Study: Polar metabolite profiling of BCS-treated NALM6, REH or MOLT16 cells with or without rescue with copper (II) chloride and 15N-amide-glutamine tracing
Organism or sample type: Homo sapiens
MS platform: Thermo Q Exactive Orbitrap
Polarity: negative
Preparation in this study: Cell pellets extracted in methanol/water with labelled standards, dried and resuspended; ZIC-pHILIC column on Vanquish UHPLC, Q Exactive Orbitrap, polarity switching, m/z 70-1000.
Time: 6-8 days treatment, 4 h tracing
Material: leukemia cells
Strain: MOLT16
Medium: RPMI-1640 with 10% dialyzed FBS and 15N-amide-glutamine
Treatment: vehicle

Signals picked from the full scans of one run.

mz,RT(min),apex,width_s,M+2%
255.101,0.46,2.5e5,3,-
228.090,0.46,2.3e5,3,-
232.085,0.46,2.3e5,3,-
244.085,0.46,2.1e5,3,-
246.101,0.46,2.0e5,3,-
243.101,0.46,2.0e5,3,-
258.100,0.46,2.0e5,3,-
257.117,0.46,1.9e5,3,-
273.112,0.46,1.8e5,5,-
271.096,0.46,1.8e5,3,-
241.086,0.46,1.8e5,3,-
285.112,0.46,1.7e5,3,-
230.106,0.46,1.7e5,3,-
269.116,0.46,1.6e5,3,-
242.106,0.46,1.5e5,3,-
267.101,0.46,1.5e5,3,-
240.090,0.46,1.5e5,3,-
254.117,0.46,1.5e5,5,-
259.096,0.46,1.4e5,3,-
256.085,0.46,1.4e5,3,-
109.042,0.46,2.1e6,6,-
106.042,0.46,2.0e6,14,2
83.025,0.46,1.3e6,14,-
132.058,0.46,1.2e6,6,-
91.030,0.46,1.1e6,56,-
148.053,0.46,9.1e5,6,-
136.053,0.46,7.7e5,6,-
145.054,0.46,6.4e5,6,-
120.058,0.46,6.4e5,12,-
121.054,0.46,5.8e5,6,-
134.038,0.46,5.7e5,8,-
163.064,0.46,5.5e5,8,-
107.038,0.46,5.5e5,6,-
122.038,0.46,5.2e5,6,-
82.041,0.46,4.8e5,6,-
150.069,0.46,4.8e5,6,-
171.069,0.46,4.8e5,8,-
175.064,0.46,4.5e5,6,-
130.043,0.46,4.3e5,12,-
162.069,0.46,4.3e5,6,-
95.025,0.46,4.3e5,6,-
118.043,0.46,3.9e5,8,-
159.069,0.46,3.9e5,6,-
157.053,0.46,3.8e5,8,-
133.054,0.46,3.5e5,8,-
147.069,0.46,3.4e5,6,-
105.047,0.46,3.4e5,8,-
111.058,0.46,3.3e5,33,-
189.079,0.46,3.3e5,6,-
121.042,0.46,3.3e5,9,-
97.041,0.46,3.2e5,9,-
135.069,0.46,3.1e5,6,-
125.037,0.46,2.9e5,6,-
131.038,0.46,2.8e5,8,-
179.059,0.46,2.8e5,6,-
177.079,0.46,2.8e5,6,-
144.058,0.46,2.5e5,8,-
161.048,0.46,2.5e5,6,-
187.064,0.46,2.5e5,8,-
202.075,0.46,2.4e5,6,-
160.053,0.46,2.4e5,6,-
107.026,0.46,2.3e5,6,-
146.074,0.46,2.3e5,6,-
152.048,0.46,2.3e5,6,-
166.063,0.46,2.3e5,6,-
138.069,0.46,2.3e5,6,-
133.042,0.46,2.2e5,8,-
149.048,0.46,2.1e5,6,-
134.074,0.46,2.1e5,6,-
135.058,0.46,2.0e5,12,-
173.084,0.46,2.0e5,6,-
186.080,0.46,2.0e5,8,-
216.090,0.46,2.0e5,6,-
139.053,0.46,2.0e5,6,-
198.080,0.46,2.0e5,6,-
178.064,0.46,1.9e5,6,-
200.095,0.46,1.9e5,6,-
193.074,0.46,1.9e5,6,-
164.048,0.46,1.9e5,6,-
205.074,0.46,1.8e5,6,-
151.053,0.46,1.7e5,6,-
201.079,0.46,1.7e5,6,-
172.064,0.46,1.6e5,6,-
174.069,0.46,1.6e5,6,-
108.022,0.46,1.6e5,6,-
108.058,0.46,1.6e5,6,-
173.048,0.46,1.6e5,6,-
184.064,0.46,1.5e5,6,-
190.075,0.46,1.5e5,6,-
214.074,0.46,1.5e5,6,-
203.095,0.46,1.4e5,6,-
140.048,0.46,1.4e5,6,-
151.064,0.46,1.4e5,6,-
160.064,0.46,1.4e5,6,-
191.059,0.46,1.3e5,6,-
166.056,0.79,3.8e5,41,-
131.038,0.79,1.7e5,12,-
131.038,1.02,2.6e5,6,-
119.027,1.02,2.4e5,6,-
135.069,1.02,1.8e5,6,-
146.038,1.02,1.5e5,6,-
80.965,1.07,1.1e6,41,-
133.054,1.50,3.6e5,17,-
135.069,1.50,2.2e5,15,-
138.069,1.50,2.0e5,8,-
146.074,1.50,1.9e5,17,-
149.048,1.50,1.7e5,20,-
152.048,1.50,1.4e5,15,-
132.058,1.65,1.1e6,7,-
148.053,1.65,7.6e5,18,-
121.054,1.65,6.1e5,7,-
145.054,1.65,5.8e5,7,-
136.053,1.65,5.6e5,17,-
107.038,1.65,5.4e5,6,-
134.038,1.65,4.9e5,23,-
122.038,1.65,4.5e5,15,-
171.069,1.65,4.4e5,10,-
163.064,1.65,4.4e5,24,-
118.043,1.65,4.2e5,17,-
150.069,1.65,3.9e5,15,-
175.064,1.65,3.8e5,7,-
159.069,1.65,3.5e5,9,-
157.053,1.65,3.4e5,12,-
162.069,1.65,3.3e5,21,-
131.038,1.65,3.0e5,9,-
147.069,1.65,2.8e5,15,-
189.079,1.65,2.6e5,10,-
119.027,1.65,2.4e5,17,-
177.080,1.65,2.4e5,15,-
187.064,1.65,2.3e5,9,-
186.080,1.65,1.9e5,9,-
135.058,1.65,1.9e5,23,-
160.053,1.65,1.8e5,9,-
198.080,1.65,1.8e5,7,-
164.048,1.65,1.4e5,7,-
134.074,1.65,1.4e5,15,-
534.303,1.69,3.2e5,10,-
788.547,1.70,1.5e6,18,20
836.545,1.70,1.0e6,13,-
810.530,1.70,9.7e5,12,-
834.531,1.70,7.0e5,10,-
812.545,1.70,6.5e5,13,22
838.561,1.70,5.8e5,15,-
760.515,1.70,5.6e5,15,-
883.536,1.70,4.6e5,13,-
863.566,1.70,4.1e5,13,-
786.531,1.70,3.9e5,15,-
857.520,1.70,3.6e5,9,-
861.551,1.70,3.4e5,13,-
98.398,1.70,2.8e5,12,-
913.581,1.70,2.5e5,12,-
775.550,1.70,2.4e5,18,-
911.566,1.70,2.2e5,10,-
654.304,1.72,2.2e6,14,6
748.529,1.72,9.3e5,42,-
747.519,1.72,4.9e5,16,-
776.562,1.72,3.8e5,48,-
434.309,1.72,3.7e5,13,-
764.525,1.72,3.5e5,25,-
328.287,1.72,2.3e5,12,-
393.769,1.72,1.9e5,9,-
946.359,1.72,1.7e5,9,-
773.535,1.72,1.6e5,12,-
456.275,1.72,1.6e5,15,-
312.291,1.74,8.3e5,13,-
750.546,1.75,1.3e6,51,22
484.306,1.75,1.3e6,13,5
80.965,1.75,1.1e6,144,-
767.544,1.75,8.6e5,48,-
284.260,1.75,8.6e5,13,-
746.514,1.75,6.2e5,29,-
339.200,1.75,6.0e5,13,-
626.272,1.75,4.2e5,13,-
774.546,1.75,3.3e5,34,-
282.281,1.75,3.1e5,12,-
285.271,1.75,2.6e5,15,-
536.506,1.75,2.3e5,14,-
311.169,1.77,1.7e6,17,-
265.148,1.77,9.7e5,16,-
868.572,1.77,6.5e5,38,-
94.114,1.77,2.1e5,9,-
777.565,1.77,1.9e5,10,-
473.283,1.77,1.9e5,13,-
945.356,1.77,1.8e5,10,-
226.030,1.77,1.6e5,4,-
227.017,1.77,1.5e5,6,-
281.249,1.79,1.0e6,15,-
423.232,1.79,1.9e5,5,-
308.991,1.79,1.7e5,17,-
843.560,1.80,4.6e5,41,-
241.218,1.80,4.3e5,18,-
849.607,1.80,2.2e5,61,-
154.997,1.80,2.1e5,6,-
268.984,1.80,1.8e5,10,-
716.525,1.80,1.6e5,26,-
379.028,1.82,4.8e5,21,-
378.806,1.82,2.2e5,20,-
334.002,1.82,1.8e5,22,-
325.185,1.82,2.2e6,16,-
766.541,1.82,1.9e6,50,-
